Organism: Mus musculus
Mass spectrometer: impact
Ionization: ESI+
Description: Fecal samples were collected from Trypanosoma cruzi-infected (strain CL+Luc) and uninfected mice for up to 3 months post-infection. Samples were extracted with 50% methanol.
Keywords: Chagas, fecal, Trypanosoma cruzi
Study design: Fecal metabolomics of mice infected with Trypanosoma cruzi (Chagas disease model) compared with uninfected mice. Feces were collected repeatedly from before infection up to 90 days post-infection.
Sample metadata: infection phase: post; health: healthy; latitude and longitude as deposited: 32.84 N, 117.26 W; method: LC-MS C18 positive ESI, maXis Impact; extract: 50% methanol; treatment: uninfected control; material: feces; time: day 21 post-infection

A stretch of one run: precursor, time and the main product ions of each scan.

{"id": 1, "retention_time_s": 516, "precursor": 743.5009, "mz": [117.095,175.137,389.253,505.335,709.435,186.128,157.108,535.309,233.178,651.393,447.297,99.086,157.124,593.351,419.230,477.268,621.420,87.049,313.202,331.210,563.382,103.044,115.079,361.185,255.159,710.440,215.152,737.506], "intensity": [1.00,0.81,0.49,0.48,0.45,0.43,0.41,0.41,0.39,0.38,0.36,0.34,0.34,0.31,0.31,0.27,0.27,0.25,0.22,0.22,0.21,0.20,0.20,0.18,0.16,0.16,0.15,0.15]}

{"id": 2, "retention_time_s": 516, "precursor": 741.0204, "mz": [117.096,175.137,233.178,447.293,389.254,157.127,157.108,186.128,103.044,535.309,99.085,115.080,737.500,651.396,477.266,87.048,710.439,563.378,505.337,419.227,593.354,313.201,709.439,361.187,108.091,331.213,409.267,467.311], "intensity": [1.00,0.84,0.45,0.42,0.40,0.36,0.34,0.30,0.28,0.27,0.27,0.26,0.25,0.24,0.23,0.22,0.22,0.22,0.22,0.22,0.22,0.21,0.21,0.20,0.18,0.18,0.18,0.17]}

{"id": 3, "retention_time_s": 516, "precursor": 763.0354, "mz": [117.095,759.518,175.138,233.178,760.015,157.125,760.190,760.522,186.128,157.109,99.085,759.856,389.252,579.337,87.049,695.425,447.295,753.466,103.044,115.079,81.036,505.338,331.211,637.378,521.293,108.092,463.256,563.372], "intensity": [1.00,0.91,0.66,0.58,0.46,0.39,0.32,0.32,0.31,0.31,0.30,0.29,0.28,0.27,0.27,0.26,0.24,0.24,0.24,0.23,0.21,0.21,0.20,0.19,0.19,0.18,0.16,0.16]}

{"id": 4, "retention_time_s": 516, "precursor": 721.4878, "mz": [117.096,175.137,186.128,389.252,233.180,157.128,549.327,447.296,665.407,491.284,157.108,607.368,433.243,375.202,505.337,115.080,313.199,103.043,666.415,99.086,563.380,215.147,331.210,291.219,718.791,608.369,179.101,718.474], "intensity": [1.00,0.82,0.46,0.45,0.42,0.41,0.40,0.39,0.39,0.39,0.39,0.38,0.37,0.33,0.32,0.30,0.30,0.27,0.26,0.24,0.23,0.20,0.20,0.20,0.19,0.17,0.17,0.15]}

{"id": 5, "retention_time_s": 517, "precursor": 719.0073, "mz": [175.137,117.096,233.178,157.126,665.413,115.081,447.296,433.243,103.045,389.253,375.204,607.368,161.086,549.329,157.109,505.334,491.284,87.050,186.131,99.085,692.470,108.092,313.202,331.212,176.141,563.380,666.415,89.066], "intensity": [1.00,0.93,0.58,0.40,0.36,0.35,0.33,0.31,0.31,0.29,0.28,0.27,0.26,0.26,0.25,0.25,0.24,0.22,0.22,0.20,0.20,0.19,0.18,0.17,0.17,0.15,0.14,0.11]}

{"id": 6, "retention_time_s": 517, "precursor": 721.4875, "mz": [117.095,175.137,447.294,607.369,103.044,233.178,433.244,115.080,157.127,549.326,389.252,665.409,491.285,186.129,331.210,157.109,505.335,108.091,99.085,313.202,666.410,133.090,87.049,375.200,81.037,692.475,161.086,371.243], "intensity": [1.00,0.69,0.49,0.47,0.47,0.47,0.46,0.44,0.44,0.41,0.41,0.40,0.39,0.37,0.35,0.34,0.31,0.30,0.30,0.28,0.25,0.25,0.24,0.22,0.17,0.17,0.16,0.16]}

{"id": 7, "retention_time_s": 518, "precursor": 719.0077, "mz": [117.095,175.137,389.253,447.294,186.127,103.044,233.177,491.283,665.410,157.108,157.126,433.245,505.335,549.324,607.370,108.090,99.086,115.079,375.202,87.050,715.473,371.242,161.084,313.201,331.213,658.766,137.110,608.370], "intensity": [1.00,0.95,0.59,0.57,0.53,0.50,0.50,0.45,0.43,0.42,0.41,0.41,0.37,0.37,0.35,0.34,0.30,0.29,0.28,0.26,0.24,0.23,0.22,0.22,0.19,0.19,0.18,0.18]}

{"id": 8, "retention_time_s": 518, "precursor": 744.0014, "mz": [117.096,175.136,186.128,447.295,233.179,157.126,505.335,742.478,157.109,389.252,115.081,709.439,563.381,679.462,593.358,419.225,651.392,87.049,621.420,99.085,737.501,535.313,409.272,313.200,103.045,361.185,331.212,477.266], "intensity": [1.00,0.89,0.72,0.67,0.55,0.54,0.52,0.50,0.47,0.47,0.43,0.43,0.43,0.39,0.38,0.38,0.38,0.36,0.35,0.33,0.31,0.31,0.29,0.28,0.28,0.27,0.25,0.25]}

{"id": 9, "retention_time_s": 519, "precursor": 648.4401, "mz": [612.420,612.917,117.096,447.294,613.418,175.135,389.255,505.331,131.075,563.376,645.470,461.272,645.074,331.210,645.408,635.405,157.107,519.315,621.421,313.200,644.750,591.062,115.078,627.347,448.294,233.180,345.193,613.917], "intensity": [1.00,0.78,0.51,0.47,0.42,0.39,0.26,0.25,0.21,0.21,0.19,0.19,0.17,0.17,0.15,0.14,0.14,0.14,0.14,0.14,0.14,0.13,0.13,0.13,0.13,0.13,0.13,0.12]}

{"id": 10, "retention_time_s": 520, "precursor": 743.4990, "mz": [117.096,175.136,447.296,389.257,233.177,157.127,737.501,99.085,621.418,496.333,679.459,505.336,186.128,438.292,563.380,467.308,738.513,409.268,115.079,709.432,680.466,380.249,651.397,622.422,108.090,525.348,313.202,438.792], "intensity": [1.00,0.80,0.66,0.57,0.52,0.51,0.45,0.44,0.43,0.38,0.36,0.35,0.35,0.31,0.31,0.26,0.25,0.24,0.23,0.22,0.21,0.21,0.20,0.20,0.20,0.19,0.19,0.19]}

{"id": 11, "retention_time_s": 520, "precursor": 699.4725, "mz": [117.096,175.138,389.254,447.292,447.262,133.090,186.127,233.177,563.341,389.218,621.384,117.061,679.428,99.086,505.306,157.126,87.050,115.080,670.457,313.200,670.961,157.108,89.064,697.430,448.261,639.408,506.306,177.117], "intensity": [1.00,0.63,0.52,0.45,0.41,0.39,0.38,0.36,0.35,0.35,0.34,0.34,0.33,0.32,0.30,0.29,0.29,0.28,0.24,0.24,0.23,0.20,0.19,0.19,0.18,0.17,0.17,0.16]}

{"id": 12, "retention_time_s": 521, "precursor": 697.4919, "mz": [117.096,175.138,186.127,447.291,157.126,447.261,679.421,99.085,389.251,233.179,621.385,115.079,670.453,177.116,389.218,505.300,505.331,313.202,117.060,133.090,563.347,89.065,371.246,448.298,175.101,669.408,87.049,331.210], "intensity": [1.00,0.74,0.38,0.36,0.36,0.35,0.35,0.32,0.31,0.30,0.27,0.27,0.27,0.26,0.25,0.24,0.24,0.24,0.24,0.20,0.20,0.19,0.17,0.16,0.15,0.14,0.13,0.13]}

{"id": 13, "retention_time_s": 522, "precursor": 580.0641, "mz": [577.046,576.710,577.381,117.095,447.293,389.253,175.137,577.714,363.167,313.202,505.333,115.080,331.209,233.179,177.115,371.240,421.205,567.338,157.126,103.043,133.091,537.297,563.366,99.085,483.287,562.374,393.212,454.267], "intensity": [1.00,0.58,0.54,0.40,0.34,0.31,0.21,0.18,0.18,0.18,0.18,0.16,0.15,0.13,0.13,0.12,0.12,0.12,0.11,0.11,0.11,0.10,0.09,0.09,0.09,0.09,0.08,0.08]}

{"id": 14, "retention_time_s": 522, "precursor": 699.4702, "mz": [699.460,117.095,175.136,389.254,447.292,505.299,447.263,679.422,621.383,670.459,389.218,117.059,99.086,233.178,563.344,186.127,331.214,157.127,313.201,87.050,670.960,215.147,157.109,177.120,115.080,506.306,644.100,622.391], "intensity": [1.00,0.07,0.05,0.04,0.04,0.03,0.03,0.03,0.03,0.03,0.03,0.02,0.02,0.02,0.02,0.02,0.02,0.02,0.02,0.02,0.02,0.01,0.01,0.01,0.01,0.01,0.01,0.01]}

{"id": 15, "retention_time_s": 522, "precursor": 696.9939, "mz": [117.096,175.137,233.179,505.300,447.292,389.250,679.429,621.380,157.127,447.261,505.331,693.477,563.341,115.080,99.085,117.059,389.221,670.460,670.963,291.220,133.090,177.117,331.209,175.101,448.269,371.240,87.049,186.128], "intensity": [1.00,0.79,0.52,0.40,0.38,0.36,0.35,0.34,0.33,0.32,0.32,0.29,0.29,0.28,0.28,0.28,0.26,0.26,0.26,0.24,0.22,0.17,0.16,0.16,0.16,0.15,0.13,0.13]}

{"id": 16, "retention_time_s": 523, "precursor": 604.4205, "mz": [117.096,389.253,447.293,175.136,505.335,563.381,133.090,331.212,313.203,437.236,553.324,433.256,601.050,448.297,99.084,520.323,157.127,115.080,89.065,601.389,166.095,520.824,491.307,144.081,404.743,462.285,233.178,495.282], "intensity": [1.00,0.95,0.83,0.76,0.74,0.48,0.47,0.41,0.36,0.35,0.33,0.33,0.27,0.27,0.27,0.26,0.26,0.25,0.24,0.23,0.23,0.22,0.22,0.20,0.20,0.20,0.20,0.19]}

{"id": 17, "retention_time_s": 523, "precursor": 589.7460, "mz": [175.137,117.095,389.252,447.295,505.338,331.212,313.202,567.340,563.376,115.080,99.086,133.092,393.211,411.249,451.253,177.116,157.126,509.293,448.304,157.108,233.179,527.333,527.834,89.065,469.786,382.234,556.353,586.371], "intensity": [1.00,0.92,0.70,0.66,0.58,0.55,0.52,0.50,0.46,0.45,0.42,0.40,0.38,0.36,0.35,0.35,0.33,0.31,0.29,0.28,0.28,0.28,0.27,0.26,0.25,0.23,0.23,0.22]}

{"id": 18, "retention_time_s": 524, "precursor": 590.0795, "mz": [117.097,447.293,389.255,505.336,175.137,393.210,567.339,563.378,371.239,233.178,331.210,157.124,451.251,313.200,527.338,440.267,509.293,133.090,411.251,382.226,177.118,115.081,469.285,89.066,498.314,448.294,99.086,506.331], "intensity": [1.00,0.90,0.73,0.70,0.68,0.53,0.45,0.44,0.38,0.37,0.35,0.32,0.30,0.29,0.29,0.27,0.25,0.24,0.24,0.23,0.23,0.21,0.21,0.20,0.20,0.19,0.19,0.19]}

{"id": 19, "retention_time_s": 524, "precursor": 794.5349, "mz": [117.096,175.137,186.128,447.293,753.463,389.252,695.419,157.108,157.126,579.341,233.179,99.086,103.043,405.212,505.336,563.380,463.254,115.081,637.379,215.149,87.050,521.295,331.212,754.470,347.171,792.516,244.170,313.202], "intensity": [1.00,0.81,0.53,0.49,0.44,0.42,0.40,0.38,0.38,0.37,0.35,0.35,0.30,0.29,0.28,0.28,0.27,0.26,0.26,0.24,0.23,0.23,0.22,0.19,0.19,0.19,0.17,0.17]}

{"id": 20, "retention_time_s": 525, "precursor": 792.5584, "mz": [117.096,175.137,233.179,753.458,389.253,186.128,157.109,157.127,695.421,505.338,99.086,103.044,115.081,637.379,447.295,579.339,463.252,108.091,563.377,87.049,313.201,405.212,521.296,331.213,291.219,754.461,621.427,347.170], "intensity": [1.00,0.88,0.51,0.41,0.41,0.36,0.35,0.32,0.29,0.28,0.28,0.26,0.25,0.25,0.24,0.24,0.24,0.23,0.21,0.21,0.21,0.20,0.20,0.20,0.20,0.19,0.17,0.16]}

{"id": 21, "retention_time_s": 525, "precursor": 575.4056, "mz": [389.254,447.289,117.095,505.327,331.210,313.203,407.227,175.137,563.372,371.242,523.306,349.188,99.086,390.264,233.181,465.269,87.049,573.412,115.080,177.116,572.381,506.340,429.286,524.315,89.066,157.109,387.242], "intensity": [1.00,0.88,0.80,0.73,0.60,0.58,0.57,0.52,0.45,0.40,0.39,0.37,0.32,0.32,0.32,0.29,0.28,0.28,0.28,0.25,0.25,0.25,0.24,0.23,0.23,0.22,0.19]}

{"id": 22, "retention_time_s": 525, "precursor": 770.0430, "mz": [117.096,175.137,233.180,157.126,767.480,709.439,186.128,115.079,389.252,651.392,99.087,419.228,103.044,505.334,447.295,157.109,593.351,331.211,535.310,477.269,563.379,87.050,313.202,205.112,291.219,361.186,710.439,147.069], "intensity": [1.00,0.95,0.63,0.46,0.45,0.41,0.40,0.39,0.39,0.38,0.38,0.35,0.33,0.31,0.30,0.30,0.28,0.28,0.27,0.26,0.25,0.22,0.22,0.19,0.17,0.17,0.15,0.14]}

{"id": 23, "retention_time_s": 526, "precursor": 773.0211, "mz": [773.011,117.096,175.137,389.252,447.296,767.480,709.433,651.395,157.109,593.353,186.128,505.336,157.125,99.085,419.229,233.179,477.270,361.185,535.312,563.379,103.044,115.081,768.485,313.203,172.095,87.050,215.150,147.070], "intensity": [1.00,0.08,0.07,0.06,0.05,0.05,0.04,0.04,0.04,0.04,0.04,0.04,0.04,0.03,0.03,0.03,0.03,0.03,0.03,0.03,0.03,0.03,0.03,0.02,0.02,0.02,0.02,0.02]}

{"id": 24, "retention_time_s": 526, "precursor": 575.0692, "mz": [117.095,389.251,447.293,505.333,175.137,313.202,349.190,87.049,523.313,233.179,465.264,133.090,563.361,331.208,506.342,157.126,571.713,371.243,534.343,448.293,186.128,103.043,445.276,390.249,476.808,407.221,573.364,429.282], "intensity": [1.00,0.86,0.78,0.62,0.54,0.52,0.52,0.48,0.41,0.36,0.33,0.31,0.28,0.27,0.26,0.25,0.24,0.23,0.22,0.21,0.20,0.20,0.20,0.18,0.18,0.17,0.17,0.17]}

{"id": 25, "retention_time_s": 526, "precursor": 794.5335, "mz": [794.522,117.096,175.136,157.127,447.296,186.129,389.252,233.179,505.334,563.380,753.463,695.419,157.108,579.335,637.383,99.086,103.044,87.050,347.169,405.213,463.256,521.296,331.213,313.201,679.465,115.080,81.037,244.170], "intensity": [1.00,0.11,0.10,0.07,0.07,0.07,0.06,0.06,0.05,0.05,0.05,0.04,0.04,0.04,0.03,0.03,0.03,0.03,0.03,0.03,0.03,0.03,0.03,0.02,0.02,0.02,0.02,0.02]}

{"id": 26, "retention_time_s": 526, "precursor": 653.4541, "mz": [117.097,133.090,175.136,177.117,87.048,447.290,89.066,595.733,115.080,157.127,99.086,389.251,650.088,505.339,233.178,535.341,595.401,596.067,563.379,637.408,521.336,621.412,166.094,390.256,611.367,331.211,651.438,583.329], "intensity": [1.00,0.70,0.63,0.59,0.53,0.46,0.46,0.43,0.41,0.41,0.36,0.32,0.30,0.29,0.29,0.27,0.26,0.25,0.25,0.24,0.24,0.23,0.21,0.21,0.21,0.20,0.19,0.19]}

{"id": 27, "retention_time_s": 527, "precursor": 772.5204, "mz": [117.096,175.137,186.128,593.353,709.437,389.255,157.109,103.043,505.337,477.269,767.478,157.125,651.396,233.178,99.086,419.228,115.080,447.291,361.186,563.378,535.314,87.050,331.215,313.201,205.111,255.162,710.447,147.070], "intensity": [1.00,0.74,0.53,0.50,0.48,0.47,0.47,0.42,0.41,0.40,0.39,0.39,0.38,0.36,0.35,0.35,0.34,0.33,0.28,0.26,0.25,0.25,0.22,0.20,0.19,0.18,0.17,0.16]}

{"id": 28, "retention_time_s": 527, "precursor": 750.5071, "mz": [747.819,747.486,748.154,117.096,748.486,175.137,389.252,447.294,233.177,157.127,607.372,313.202,723.451,186.127,665.408,103.044,491.284,549.329,433.243,505.333,99.085,331.211,563.373,157.109,115.079,375.204,724.454,215.148], "intensity": [1.00,0.85,0.70,0.66,0.42,0.40,0.37,0.33,0.32,0.30,0.29,0.29,0.26,0.25,0.25,0.24,0.24,0.23,0.23,0.22,0.20,0.20,0.19,0.19,0.18,0.18,0.18,0.15]}

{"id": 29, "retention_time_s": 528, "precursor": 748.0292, "mz": [745.182,744.847,745.517,117.096,745.853,175.137,157.126,233.179,447.295,389.252,665.408,115.080,746.188,186.128,723.446,103.043,99.086,491.283,157.109,607.370,433.243,375.202,549.329,505.337,313.202,87.051,215.150,371.246], "intensity": [1.00,0.83,0.71,0.40,0.29,0.29,0.18,0.18,0.15,0.15,0.14,0.14,0.13,0.13,0.13,0.12,0.12,0.12,0.11,0.11,0.10,0.10,0.09,0.09,0.08,0.07,0.07,0.07]}

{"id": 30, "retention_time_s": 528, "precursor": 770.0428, "mz": [117.096,175.136,233.178,389.254,767.479,186.129,766.520,768.480,103.043,709.438,157.126,99.085,593.351,419.225,115.080,651.388,447.295,477.267,535.309,505.337,361.187,147.068,767.013,108.091,215.152,205.109,87.051,652.399], "intensity": [1.00,0.54,0.48,0.40,0.40,0.38,0.32,0.29,0.29,0.28,0.28,0.27,0.27,0.26,0.26,0.26,0.25,0.23,0.23,0.23,0.21,0.18,0.18,0.16,0.16,0.15,0.14,0.14]}

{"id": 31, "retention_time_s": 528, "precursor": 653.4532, "mz": [117.096,175.137,447.303,505.332,389.253,133.090,563.373,177.117,233.178,89.065,641.369,331.213,157.128,313.201,99.086,621.415,650.083,525.286,595.733,186.130,503.313,108.090,115.080,583.335,477.286,433.279,390.258,596.069], "intensity": [1.00,0.85,0.55,0.54,0.54,0.51,0.47,0.44,0.43,0.37,0.36,0.29,0.29,0.28,0.27,0.26,0.25,0.24,0.23,0.23,0.22,0.21,0.19,0.19,0.18,0.17,0.17,0.17]}

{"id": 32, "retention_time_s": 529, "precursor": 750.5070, "mz": [747.820,117.096,747.489,748.155,175.137,389.253,447.294,233.178,711.958,186.129,157.126,723.457,433.242,115.080,157.107,505.335,748.491,313.201,665.404,748.818,549.325,491.287,375.200,607.368,103.043,99.086,331.211,563.384], "intensity": [1.00,0.70,0.69,0.60,0.47,0.35,0.32,0.29,0.27,0.26,0.25,0.25,0.25,0.24,0.24,0.23,0.23,0.20,0.20,0.18,0.17,0.17,0.16,0.16,0.15,0.14,0.13,0.13]}

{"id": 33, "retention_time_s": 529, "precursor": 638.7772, "mz": [117.096,447.293,389.252,505.332,175.137,133.090,313.201,597.346,115.079,157.129,621.422,233.179,481.263,331.213,89.065,563.378,87.049,371.242,426.258,539.311,81.038,571.354,144.082,99.085,108.091,157.108,448.297,437.239], "intensity": [1.00,0.87,0.66,0.59,0.59,0.55,0.45,0.36,0.35,0.34,0.32,0.31,0.28,0.26,0.26,0.26,0.25,0.24,0.22,0.21,0.21,0.19,0.18,0.17,0.17,0.17,0.17,0.16]}

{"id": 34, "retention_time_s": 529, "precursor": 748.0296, "mz": [745.181,744.846,745.517,117.096,745.849,175.137,447.293,746.186,157.126,744.505,723.451,505.337,99.085,157.108,433.245,233.178,115.079,186.126,389.253,665.409,607.365,549.327,688.125,745.000,331.214,563.380,375.200,621.419], "intensity": [1.00,0.98,0.86,0.34,0.31,0.29,0.14,0.14,0.13,0.12,0.12,0.11,0.11,0.11,0.11,0.10,0.10,0.09,0.09,0.09,0.08,0.08,0.07,0.07,0.07,0.07,0.06,0.06]}

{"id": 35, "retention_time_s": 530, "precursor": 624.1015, "mz": [622.029,117.096,175.136,133.091,447.292,505.335,389.250,563.377,115.079,233.178,540.004,157.126,89.065,99.086,87.049,177.115,437.236,371.241,433.272,621.421,611.364,313.200,520.324,553.327,620.726,622.426,607.395,621.068], "intensity": [1.00,0.22,0.17,0.17,0.14,0.12,0.12,0.12,0.11,0.09,0.09,0.09,0.08,0.08,0.07,0.07,0.07,0.07,0.06,0.06,0.06,0.05,0.05,0.05,0.05,0.05,0.05,0.04]}

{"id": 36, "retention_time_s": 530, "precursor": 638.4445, "mz": [117.095,447.295,175.137,505.338,389.254,133.091,563.378,481.263,597.348,539.305,331.209,233.178,177.116,313.201,621.417,115.080,506.339,87.050,484.292,144.081,99.087,390.257,157.128,255.159,513.318,636.167,397.235,186.129], "intensity": [1.00,0.68,0.64,0.54,0.50,0.48,0.47,0.40,0.39,0.37,0.35,0.34,0.32,0.28,0.27,0.27,0.25,0.24,0.22,0.21,0.21,0.18,0.18,0.17,0.17,0.16,0.14,0.14]}

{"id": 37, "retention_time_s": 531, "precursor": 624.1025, "mz": [622.030,117.096,447.293,389.253,175.137,505.336,133.091,621.415,495.280,99.085,611.364,233.178,331.213,115.080,563.374,177.117,540.008,404.244,313.204,157.126,491.313,371.243,553.321,390.257,437.241,89.065,520.822,429.289], "intensity": [1.00,0.29,0.25,0.21,0.19,0.17,0.15,0.11,0.10,0.10,0.10,0.10,0.09,0.08,0.08,0.08,0.08,0.08,0.07,0.07,0.07,0.07,0.07,0.06,0.06,0.05,0.05,0.05]}

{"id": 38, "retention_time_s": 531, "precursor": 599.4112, "mz": [596.395,596.057,596.726,117.096,175.138,389.252,597.061,505.337,447.296,363.165,563.379,331.213,233.178,390.257,157.128,103.044,448.295,595.330,313.200,115.080,99.085,87.051,425.250,597.407,372.244,454.266,479.250,133.089], "intensity": [1.00,0.86,0.66,0.52,0.43,0.32,0.30,0.28,0.26,0.23,0.23,0.21,0.17,0.17,0.17,0.15,0.15,0.15,0.14,0.13,0.13,0.12,0.11,0.11,0.11,0.11,0.11,0.11]}

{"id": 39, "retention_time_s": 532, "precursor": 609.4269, "mz": [389.253,447.293,117.096,175.137,133.091,505.337,563.377,233.178,99.086,157.127,177.118,498.314,393.211,371.239,87.049,115.080,89.065,331.212,606.057,606.391,451.253,313.202,567.333,506.336,429.279,527.331,448.296,509.293], "intensity": [1.00,0.86,0.84,0.70,0.64,0.59,0.46,0.44,0.43,0.43,0.40,0.39,0.39,0.38,0.38,0.35,0.34,0.34,0.33,0.31,0.30,0.30,0.28,0.26,0.25,0.25,0.24,0.23]}

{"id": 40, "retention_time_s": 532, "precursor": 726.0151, "mz": [117.095,175.137,233.178,389.252,99.085,157.127,108.092,505.335,505.303,389.214,447.294,115.081,186.128,117.059,157.109,447.261,679.429,621.391,175.100,331.212,563.344,699.480,722.491,87.049,291.221,371.242,699.984,215.152], "intensity": [1.00,0.78,0.42,0.36,0.35,0.35,0.32,0.31,0.31,0.30,0.29,0.29,0.28,0.27,0.27,0.27,0.26,0.25,0.25,0.22,0.20,0.20,0.19,0.18,0.16,0.14,0.14,0.13]}

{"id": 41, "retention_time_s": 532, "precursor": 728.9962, "mz": [117.096,175.137,447.293,233.179,389.253,447.263,679.430,505.337,157.127,505.299,563.370,621.384,117.060,563.343,389.218,99.086,87.049,699.479,115.081,157.108,186.129,108.091,371.245,313.200,680.429,448.297,215.148,255.159], "intensity": [1.00,0.47,0.41,0.36,0.36,0.34,0.34,0.31,0.28,0.27,0.27,0.27,0.26,0.26,0.25,0.23,0.21,0.19,0.19,0.17,0.16,0.15,0.14,0.14,0.14,0.13,0.12,0.11]}

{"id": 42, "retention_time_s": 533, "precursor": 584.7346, "mz": [581.717,299.143,581.383,117.096,447.295,582.375,582.051,389.249,505.335,319.140,563.373,99.086,331.212,582.873,175.137,157.126,371.239,186.128,300.146,89.065,429.284,103.045,115.081,313.202,157.107,377.188,461.275,133.091], "intensity": [1.00,0.72,0.64,0.59,0.58,0.48,0.48,0.41,0.36,0.28,0.27,0.27,0.27,0.26,0.24,0.22,0.20,0.20,0.19,0.18,0.18,0.17,0.16,0.16,0.16,0.16,0.15,0.15]}

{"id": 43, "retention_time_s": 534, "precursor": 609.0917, "mz": [117.095,389.252,175.137,505.332,447.294,393.210,313.200,563.377,567.338,133.091,331.213,177.117,115.079,371.243,157.126,99.085,233.179,509.294,469.287,89.065,390.255,87.049,451.252,382.232,157.107,411.248,606.061,411.752], "intensity": [1.00,0.94,0.77,0.68,0.67,0.63,0.56,0.52,0.50,0.47,0.41,0.34,0.33,0.33,0.31,0.30,0.29,0.29,0.27,0.26,0.26,0.25,0.24,0.23,0.22,0.22,0.21,0.20]}

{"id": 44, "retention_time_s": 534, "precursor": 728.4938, "mz": [117.095,175.136,157.127,505.331,389.254,447.291,447.262,99.086,233.178,157.108,563.369,679.425,331.211,115.079,621.405,389.219,313.199,117.058,186.128,108.091,699.479,87.049,331.178,699.980,133.091,390.253,306.282,118.098], "intensity": [1.00,0.64,0.49,0.46,0.40,0.40,0.40,0.38,0.38,0.37,0.37,0.36,0.30,0.29,0.27,0.27,0.26,0.26,0.24,0.24,0.18,0.17,0.16,0.15,0.14,0.13,0.13,0.13]}

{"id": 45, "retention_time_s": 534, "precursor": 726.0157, "mz": [117.096,175.138,233.178,157.126,722.488,621.384,115.080,389.251,505.305,447.292,99.085,563.345,108.090,679.420,117.060,563.369,389.218,186.127,699.983,87.048,699.478,313.204,680.440,722.998,177.118,331.211,703.792,233.143], "intensity": [1.00,0.85,0.48,0.43,0.41,0.38,0.37,0.36,0.36,0.35,0.33,0.28,0.28,0.28,0.27,0.26,0.24,0.24,0.23,0.23,0.21,0.20,0.19,0.17,0.16,0.16,0.15,0.15]}

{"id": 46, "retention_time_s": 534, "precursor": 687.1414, "mz": [133.090,175.136,117.096,89.066,177.116,87.050,629.415,233.177,115.081,157.126,99.085,629.757,684.432,166.095,623.398,447.288,565.358,449.276,651.430,507.316,683.431,505.337,579.373,653.406,581.349,611.367,563.380,419.261], "intensity": [1.00,1.00,0.90,0.64,0.62,0.54,0.51,0.51,0.51,0.48,0.46,0.40,0.38,0.36,0.35,0.34,0.33,0.33,0.32,0.31,0.29,0.28,0.28,0.28,0.28,0.27,0.26,0.26]}

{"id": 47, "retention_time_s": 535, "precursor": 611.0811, "mz": [389.253,447.294,117.096,505.336,175.137,133.091,563.377,313.200,331.211,393.211,567.337,440.265,411.251,509.296,99.083,87.049,382.227,157.106,527.333,585.369,353.211,177.115,448.302,411.749,451.251,371.241,556.347,390.256], "intensity": [1.00,0.80,0.80,0.65,0.61,0.46,0.44,0.42,0.39,0.34,0.32,0.30,0.26,0.25,0.22,0.21,0.21,0.21,0.21,0.20,0.19,0.19,0.19,0.18,0.17,0.17,0.16,0.16]}

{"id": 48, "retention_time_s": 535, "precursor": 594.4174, "mz": [117.096,447.295,389.254,505.334,175.136,581.350,313.203,349.184,563.377,591.384,371.245,465.270,87.050,407.228,115.080,331.209,133.090,186.127,592.378,534.343,523.307,233.177,591.050,564.382,592.129,89.066,390.252,418.256], "intensity": [1.00,0.98,0.89,0.64,0.49,0.44,0.41,0.40,0.39,0.30,0.29,0.28,0.27,0.27,0.26,0.26,0.26,0.25,0.24,0.24,0.23,0.22,0.21,0.20,0.20,0.19,0.19,0.18]}

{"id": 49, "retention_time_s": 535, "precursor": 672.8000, "mz": [670.457,670.959,669.447,669.951,117.095,133.090,175.137,157.126,667.423,89.065,614.752,670.705,177.118,115.081,447.283,669.771,144.083,615.084,87.049,521.329,99.085,637.411,233.179,505.334,671.204,609.381,391.231,615.412], "intensity": [1.00,0.69,0.23,0.18,0.18,0.17,0.15,0.08,0.07,0.07,0.07,0.06,0.06,0.06,0.06,0.06,0.06,0.06,0.06,0.05,0.05,0.05,0.05,0.05,0.05,0.05,0.05,0.04]}

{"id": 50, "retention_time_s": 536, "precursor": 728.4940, "mz": [117.096,175.137,447.291,233.178,157.126,99.085,389.253,87.049,115.079,157.109,674.445,563.340,108.091,563.375,505.337,505.304,389.220,674.106,186.128,166.134,133.091,131.075,313.203,137.111,621.411,331.213,703.465,506.343], "intensity": [1.00,0.64,0.41,0.32,0.31,0.30,0.29,0.24,0.24,0.24,0.23,0.22,0.22,0.22,0.20,0.19,0.19,0.18,0.18,0.17,0.17,0.16,0.16,0.16,0.15,0.15,0.15,0.14]}

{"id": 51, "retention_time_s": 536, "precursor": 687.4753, "mz": [117.096,175.137,447.298,133.090,505.338,233.177,629.760,115.081,629.424,157.128,99.085,389.249,563.378,630.092,177.116,89.065,87.048,679.455,681.456,684.440,593.388,186.127,627.368,188.109,144.081,419.261,108.090,331.207], "intensity": [1.00,0.71,0.65,0.62,0.52,0.49,0.49,0.45,0.45,0.40,0.39,0.36,0.33,0.33,0.31,0.28,0.27,0.24,0.24,0.23,0.23,0.22,0.21,0.21,0.20,0.20,0.20,0.20]}
